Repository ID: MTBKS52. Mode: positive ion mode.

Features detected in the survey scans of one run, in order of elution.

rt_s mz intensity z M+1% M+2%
618 115.963 2.1e1 - - -
619 112.517 1.5e1 - - -
619 704.828 3.0e1 - - -
619 154.985 1.6e1 - - -
619 114.972 9.1e0 - - -
620 368.637 2.0e1 - - -
620 262.226 1.9e1 - - -
620 780.259 6.1e0 - - -
620 368.140 5.2e1 1 27 -
620 705.810 3.4e1 - - -
620 733.291 2.9e1 - - -
620 706.819 2.6e1 - - -
620 130.008 1.1e1 - - -
620 628.274 8.1e0 - - -
621 515.316 5.3e1 - - -
621 615.285 1.3e1 - - -
621 1044.993 1.2e1 - - -
621 358.156 8.1e0 - - -
621 741.274 1.0e1 - - -
623 102.014 1.2e1 - - -
623 101.070 7.1e0 - - -
623 141.962 4.9e1 - - -
623 186.958 4.0e1 - - -
623 165.985 9.0e0 - - -
624 128.947 3.2e1 - - -
624 113.014 1.2e1 - - -
624 337.269 7.1e0 - - -
624 111.982 1.6e1 - - -
625 381.263 3.3e1 - - -
625 100.012 8.1e0 - - -
626 139.988 2.7e1 - - -
626 153.978 1.3e1 - - -
627 159.970 1.3e1 - - -
627 144.982 7.1e0 - - -
627 102.086 6.4e0 - - -
628 141.961 5.8e1 - - -
628 335.252 4.7e1 - - -
628 100.507 2.8e1 - - -
628 115.963 1.7e1 - - -
628 111.983 1.7e1 - - -
628 158.001 3.0e1 - - -
629 186.953 2.6e1 - - -
629 154.988 1.7e1 - - -
630 110.018 3.4e1 - - -
630 184.072 1.1e1 - - -
630 521.074 8.1e0 - - -
631 130.005 1.5e1 - - -
631 112.516 1.3e1 - - -
631 100.007 1.2e1 - - -
632 128.951 3.5e1 - - -
632 115.965 2.7e1 - - -
633 101.507 8.1e0 - - -
633 169.978 1.1e1 - - -
634 241.875 1.3e1 - - -
635 128.954 2.9e1 - - -
635 571.232 2.0e1 - - -
635 111.516 1.2e1 - - -
635 163.059 6.1e0 - - -
636 659.353 5.2e1 1 33 -
636 368.145 4.4e1 - - -
636 704.322 4.1e1 2 77 -
636 366.650 1.3e1 - - -
636 497.310 5.7e1 - - -
636 708.405 3.4e1 - - -
636 113.962 3.4e1 - - -
636 677.379 3.2e1 - - -
636 112.519 1.5e1 - - -
636 726.269 7.3e0 - - -
636 325.091 6.1e0 - - -
637 293.205 2.9e1 - - -
637 243.212 2.7e1 - - -
637 715.304 2.1e1 - - -
637 571.232 2.0e1 - - -
637 516.309 1.5e1 - - -
637 735.278 1.0e1 - - -
637 140.958 6.1e0 - - -
638 595.282 5.5e1 - - -
638 113.013 1.2e1 - - -
638 577.265 3.1e1 - - -
639 156.995 8.8e0 - - -
639 111.520 2.8e1 - - -
640 184.984 1.9e1 - - -
640 128.949 3.0e1 - - -
640 241.883 1.5e1 - - -
642 113.964 5.0e1 - - -
642 171.993 8.1e0 - - -
642 169.977 8.0e0 - - -
643 112.520 1.1e1 - - -
644 240.108 1.0e1 - - -
644 519.754 6.1e0 - - -
644 124.961 6.1e0 - - -
645 492.272 3.6e1 - - -
645 128.949 3.4e1 - - -
646 130.968 3.2e1 - - -
646 143.958 1.9e1 - - -
647 101.064 8.1e0 - - -
647 158.003 2.8e1 - - -
648 186.960 3.5e1 - - -
648 100.508 3.0e1 - - -
648 140.994 1.3e1 - - -
